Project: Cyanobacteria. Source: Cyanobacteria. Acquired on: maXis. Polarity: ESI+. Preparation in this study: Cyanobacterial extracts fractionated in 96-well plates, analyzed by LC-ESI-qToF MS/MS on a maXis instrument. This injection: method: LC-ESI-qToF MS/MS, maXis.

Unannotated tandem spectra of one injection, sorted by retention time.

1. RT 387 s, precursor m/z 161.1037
101.947 37
105.069 74
116.971 31
117.069 78
118.071 48
121.068 33
121.085 40
124.007 36
125.042 33
126.048 33
130.052 41
131.045 32
131.069 32
131.089 52
133.063 41
133.096 29
134.049 35
135.094 30
140.024 37
141.069 40
143.090 38
144.091 33
146.071 100
158.994 33

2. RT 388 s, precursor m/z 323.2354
97.061 6
133.102 6
137.095 7
138.064 9
152.082 14
155.108 7
159.117 9
173.136 7
177.124 43
179.138 11
186.098 6
187.118 8
191.133 7
191.940 7
195.130 9
195.934 7
205.111 6
207.099 63
208.104 13
221.140 7
225.200 7
229.084 6
239.115 7
247.234 10
263.189 8
267.202 8
269.149 9
275.175 7
276.166 7
282.241 9
285.214 8
303.222 11
304.222 7
305.206 13
306.827 7
321.239 100

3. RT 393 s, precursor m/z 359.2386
119.090 3
130.893 3
133.102 4
145.102 3
153.051 4
154.064 3
156.096 3
158.070 3
159.118 4
161.094 5
167.068 3
176.084 3
176.118 8
189.087 8
190.094 4
217.072 3
227.112 3
228.105 3
229.078 5
229.115 4
230.126 33
232.140 4
233.116 4
241.120 3
245.112 6
262.111 3
271.130 100
272.135 16
273.146 5
288.169 3
317.245 4
318.238 5
321.263 4
341.207 6
357.144 4
357.205 9

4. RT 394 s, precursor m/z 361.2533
71.035 11
110.104 9
133.022 11
135.075 10
155.093 11
158.107 9
175.111 13
179.103 11
187.118 12
189.091 22
192.101 10
208.117 11
211.114 11
212.070 12
215.041 10
215.139 9
226.960 11
229.081 10
230.125 34
231.127 18
233.116 16
238.183 9
251.095 10
255.177 10
271.129 100
272.132 19
272.244 12
277.093 10
301.267 12
314.069 11
339.197 11
341.211 20
341.901 10
342.214 15
344.230 9
359.218 46

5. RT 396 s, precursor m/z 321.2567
101.036 12
115.075 13
117.067 12
119.085 18
131.101 12
137.132 12
141.071 13
141.166 13
145.099 18
149.109 12
151.111 13
157.055 12
159.116 25
163.112 13
169.104 19
179.143 13
183.124 15
193.083 100
194.087 16
199.112 13
208.126 12
217.164 13
219.144 17
221.153 14
223.171 23
236.960 13
239.172 16
257.073 12
275.244 12
283.207 25
301.213 43
302.215 18
303.224 39
303.275 16
304.249 14
319.224 43

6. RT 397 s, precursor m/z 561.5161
109.100 62
121.103 46
123.117 100
127.073 65
128.078 48
135.045 52
136.079 46
143.088 49
147.116 44
151.141 56
163.147 47
165.167 51
173.129 44
180.181 53
191.142 65
192.148 53
209.156 59
219.213 51
221.159 57
221.228 56
238.110 52
263.130 46
294.251 52
297.181 57
320.272 52
329.200 49
347.251 51
355.684 54
401.105 52
418.336 56
420.382 52
427.363 47
432.380 54
434.188 49
449.365 47
543.478 77

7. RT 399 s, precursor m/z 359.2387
50.061 7
93.031 7
135.080 7
139.039 12
149.055 11
151.038 7
175.109 59
187.072 7
189.089 18
190.095 100
191.100 7
193.120 15
201.090 7
205.128 7
207.098 16
219.097 49
223.086 9
229.075 7
230.127 37
231.097 40
232.098 15
261.132 7
262.088 10
263.240 11
271.128 53
272.138 12
285.206 7
301.211 17
302.218 8
307.068 8
318.240 10
319.242 11
341.208 34
342.218 14
355.222 7
357.201 12

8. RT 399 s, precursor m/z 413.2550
117.078 18
132.092 16
133.102 22
142.912 16
142.978 19
158.000 100
160.005 16
170.123 31
171.007 72
185.025 33
199.040 32
200.049 17
211.146 17
213.060 18
214.060 17
215.145 19
223.025 20
241.083 23
242.096 75
243.097 32
257.078 23
269.045 17
273.089 28
298.108 23
307.215 19
317.209 26
331.283 19
335.210 18
343.226 43
370.221 24
371.148 18
382.227 19
387.241 26
388.232 19
395.228 56
396.215 27

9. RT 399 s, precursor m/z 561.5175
98.107 40
103.039 36
107.082 38
109.104 34
149.131 53
151.150 34
159.115 37
163.167 38
175.152 68
181.077 33
191.139 37
201.165 38
205.202 42
207.214 42
211.031 33
213.170 39
220.934 33
223.165 32
235.195 36
273.069 37
279.091 39
288.929 46
301.271 35
305.243 46
307.259 100
308.276 35
322.284 32
334.274 33
361.312 39
363.071 39
421.218 36
448.189 35
450.357 34
505.176 36
518.111 35
536.137 37

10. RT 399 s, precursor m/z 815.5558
129.035 34
171.014 33
177.087 39
227.059 32
240.089 38
262.156 31
267.074 35
297.215 44
301.043 30
319.114 29
321.239 52
331.170 33
345.170 32
357.202 33
364.187 32
375.138 49
377.170 37
385.209 33
389.271 100
399.226 46
405.213 37
413.226 32
414.246 69
434.256 35
447.254 35
477.069 50
513.261 34
513.330 29
541.325 34
608.299 34
610.171 31
630.330 41
677.130 33
685.224 41
762.407 30
781.435 31

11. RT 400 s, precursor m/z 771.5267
105.067 61
116.929 69
161.059 73
185.076 80
186.104 63
191.070 69
203.100 81
205.122 69
241.098 68
242.094 81
263.084 68
271.092 63
287.145 69
292.236 66
300.090 66
306.088 81
321.241 71
329.137 69
341.210 73
343.223 76
358.127 63
362.908 61
364.133 63
373.152 64
398.204 63
413.217 100
425.464 75
433.291 42
434.255 66
471.164 46
487.272 44
503.253 58
566.894 61
723.452 63
724.480 59
725.203 59

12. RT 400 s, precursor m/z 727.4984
121.122 85
193.089 65
261.109 58
268.034 87
269.960 82
282.138 62
309.146 72
317.148 60
325.156 60
327.161 72
331.177 62
334.162 57
336.161 77
337.177 82
339.162 53
344.182 75
359.194 63
361.243 98
369.187 73
371.163 100
386.233 68
390.256 62
392.215 75
412.210 60
428.195 53
435.208 78
455.150 75
511.255 63
517.281 65
531.281 58
569.375 67
571.343 65
663.448 73
680.448 62
707.417 75
724.442 60

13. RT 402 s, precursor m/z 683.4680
178.076 61
212.113 55
229.117 75
231.107 100
243.123 51
247.109 61
249.040 48
251.167 58
265.080 65
285.155 52
288.918 57
303.229 45
305.142 48
308.202 45
311.197 51
341.209 48
343.217 81
345.206 58
345.233 87
357.174 58
361.180 73
361.207 64
363.192 57
367.220 49
381.196 57
382.204 93
387.147 53
399.002 62
411.220 52
419.238 58
427.223 47
429.154 49
434.241 65
508.298 49
527.388 51
563.926 47

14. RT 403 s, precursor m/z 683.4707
127.035 93
135.054 72
141.092 60
158.964 76
211.022 72
226.953 64
232.152 67
243.176 60
277.146 72
293.149 76
317.219 69
333.161 60
343.219 86
344.219 74
345.202 72
345.237 74
351.245 76
357.173 67
361.235 76
369.198 62
371.167 100
375.212 90
382.173 91
389.211 71
389.259 62
401.049 62
413.238 62
417.167 64
419.182 60
446.235 66
460.935 71
495.280 60
555.310 69
663.412 81
680.477 62
681.237 71

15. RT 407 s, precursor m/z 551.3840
112.055 54
155.066 47
230.113 58
248.067 51
325.217 58
335.192 52
337.236 100
338.227 44
343.260 44
353.199 56
354.210 48
365.187 49
376.057 54
390.131 59
462.158 47
465.240 52
486.167 49
505.131 48
512.255 44
520.160 59
534.387 44
535.317 48
536.319 34

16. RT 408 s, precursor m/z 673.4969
93.924 2
109.100 2
155.076 2
165.061 2
176.109 2
191.066 29
193.124 3
194.127 3
211.138 2
212.143 2
215.165 2
216.107 3
231.097 3
235.132 4
236.127 3
239.094 3
240.089 2
245.108 5
246.119 2
257.108 2
263.161 4
337.235 24
338.238 5
341.205 10
342.212 3
343.223 3
357.185 5
359.097 2
359.218 100
360.221 15
361.231 5
362.226 3
375.206 4
557.306 2

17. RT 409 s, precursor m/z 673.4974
138.057 6
189.045 4
189.979 5
191.066 49
192.073 5
205.082 5
232.110 5
232.142 5
235.131 5
245.108 19
257.111 22
258.114 4
273.148 5
279.164 5
283.072 4
287.206 5
303.340 6
315.195 5
331.141 5
333.200 5
337.232 53
338.239 9
341.205 15
342.211 6
343.224 5
355.192 5
357.177 8
359.219 100
360.218 18
360.261 5
361.190 5
361.234 17
363.208 5
363.250 7
427.207 6
547.944 5

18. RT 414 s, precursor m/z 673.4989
131.006 3
139.036 2
145.022 7
149.056 3
151.032 2
175.105 3
177.123 9
188.080 9
189.086 3
191.067 3
192.109 2
192.131 2
215.140 4
217.081 9
231.100 4
235.124 3
243.093 2
245.120 2
273.146 3
276.798 2
337.233 68
338.236 11
341.207 11
342.210 4
343.221 8
356.180 2
357.277 2
359.216 100
360.219 24
361.232 23
362.236 8
363.213 7

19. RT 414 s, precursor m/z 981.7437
188.078 11
205.080 8
211.063 52
212.065 5
217.080 26
225.078 6
229.074 56
230.079 6
231.094 5
243.092 8
244.097 6
247.085 28
261.103 6
335.189 57
336.192 15
341.207 29
351.181 7
353.199 60
354.201 19
355.187 5
359.216 100
360.220 5
371.209 33
372.213 9
383.173 27
384.174 9
389.214 6
507.299 28
508.301 5
525.308 6
631.424 13
667.443 93
668.446 50
669.454 17
673.462 69
674.463 7

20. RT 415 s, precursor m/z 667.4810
151.026 14
173.053 10
193.167 11
205.083 9
211.062 61
227.062 10
229.075 65
243.090 11
247.086 22
248.087 18
250.094 14
263.049 15
273.079 9
284.125 12
333.166 13
335.188 50
336.193 11
337.192 12
337.226 15
353.204 100
354.200 23
355.155 10
357.209 13
359.216 19
369.127 9
369.181 21
371.210 67
372.210 24
383.172 21
389.228 10
405.238 10
493.315 16
507.299 16
508.307 13
571.240 11
648.425 9

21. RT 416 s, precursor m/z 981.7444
188.077 10
199.060 5
205.081 6
211.063 38
212.066 10
217.080 8
229.075 58
230.077 12
235.083 4
247.086 32
248.091 5
257.112 3
261.105 4
335.188 43
336.191 7
341.205 18
353.200 65
354.203 13
359.215 92
360.215 11
371.210 32
372.212 12
383.174 19
477.324 3
495.301 4
507.298 21
508.295 9
525.305 6
631.424 5
632.425 4
649.435 3
667.446 100
668.447 26
669.449 11
673.460 39
674.466 4

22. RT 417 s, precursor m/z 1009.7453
172.854 10
173.017 10
205.077 21
215.066 10
217.080 13
229.007 10
229.075 19
237.092 10
238.078 10
241.034 10
245.114 11
297.178 12
337.210 11
341.204 28
342.208 14
354.195 11
355.184 15
359.217 56
360.214 11
363.205 11
365.207 22
371.208 18
378.209 14
381.201 49
382.192 15
383.215 15
400.213 13
492.315 12
636.798 10
668.460 12
673.460 19
691.413 12
695.445 100
696.443 44
697.457 70
698.455 10

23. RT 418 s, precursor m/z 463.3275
137.093 59
151.135 55
211.094 70
212.073 61
213.161 65
218.906 74
221.110 46
225.131 51
229.078 100
235.134 61
243.217 57
269.221 67
279.051 57
289.010 55
296.121 70
305.907 74
322.234 58
337.155 84
337.220 65
343.227 51
353.203 55
353.229 74
363.200 57
392.213 54
396.221 59
411.289 57
447.336 52
449.351 35
461.346 68

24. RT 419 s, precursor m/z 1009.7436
213.046 11
215.064 19
217.081 19
229.079 27
230.081 7
255.075 7
265.060 7
267.077 7
341.204 62
342.208 19
343.218 12
359.216 72
360.220 11
363.192 9
363.245 8
365.204 18
371.213 7
376.190 9
381.199 40
382.202 10
383.213 37
421.189 7
547.317 10
565.314 21
655.430 8
673.472 11
674.456 13
692.458 11
693.414 12
695.442 100
696.446 72
697.457 20
698.464 13
698.520 8
699.456 9
700.467 8

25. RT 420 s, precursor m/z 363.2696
117.071 13
123.018 13
131.080 11
145.094 11
155.110 13
179.103 16
181.050 12
193.083 71
193.136 14
194.086 13
217.081 14
219.083 14
230.076 11
233.109 45
263.126 13
273.154 11
286.221 13
320.178 12
327.237 11
335.195 12
361.233 100

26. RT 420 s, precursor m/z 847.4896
151.028 44
198.054 48
207.095 68
209.109 48
269.162 46
285.195 44
296.110 44
321.133 49
322.130 100
323.112 63
335.098 59
337.236 49
351.132 97
351.162 50
371.112 51
371.176 49
373.181 46
375.145 57
385.146 44
389.156 63
405.156 64
417.192 46
429.186 51
447.172 81
453.219 47
486.152 45
573.267 61
583.288 45
597.277 53
613.298 61
629.285 63
647.291 53
729.335 55
760.358 63
809.567 51
816.456 47

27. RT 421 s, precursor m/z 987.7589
188.076 2
200.080 2
215.059 2
217.080 20
218.083 2
228.071 2
229.080 30
230.081 4
247.084 2
341.206 24
342.207 6
353.194 2
355.184 2
359.216 100
360.218 22
361.223 3
373.203 2
669.445 3
670.455 2
673.460 61
674.461 23
675.467 8
677.440 4

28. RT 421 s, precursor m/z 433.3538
121.094 13
123.117 10
131.084 9
133.068 11
133.097 10
135.082 8
135.116 9
140.144 9
141.123 10
142.078 10
149.094 10
155.110 8
161.132 9
171.118 9
183.140 10
201.122 10
207.097 49
209.152 9
237.088 13
244.040 9
261.221 9
274.139 9
283.085 10
305.247 9
319.221 16
335.217 9
337.232 100
338.238 12
338.270 16
350.194 9
353.171 9
359.219 9
397.303 8
415.327 9
418.330 12
431.271 9

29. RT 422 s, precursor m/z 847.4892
153.052 66
166.057 53
166.094 33
195.060 35
221.041 33
221.094 38
235.094 33
254.031 35
278.107 34
293.130 45
300.059 33
319.225 42
321.127 58
335.112 76
337.232 48
363.141 44
364.141 38
374.152 44
375.140 100
376.142 36
377.155 34
389.170 67
400.151 36
443.194 34
447.166 34
447.240 37
468.168 33
488.191 38
501.199 43
513.206 33
541.276 34
565.251 42
569.223 36
577.267 34
616.983 33
647.290 36

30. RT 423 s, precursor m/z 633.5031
165.080 2
166.091 2
177.124 2
207.099 8
291.196 3
302.208 2
319.223 100
319.290 2
320.228 35
321.237 4
322.085 2
335.195 2
337.236 12
338.245 5
341.203 4
353.200 2
361.177 2
362.915 3
363.925 2
388.239 2
435.117 2
443.075 2
449.208 2
480.343 2
617.440 2
631.408 2
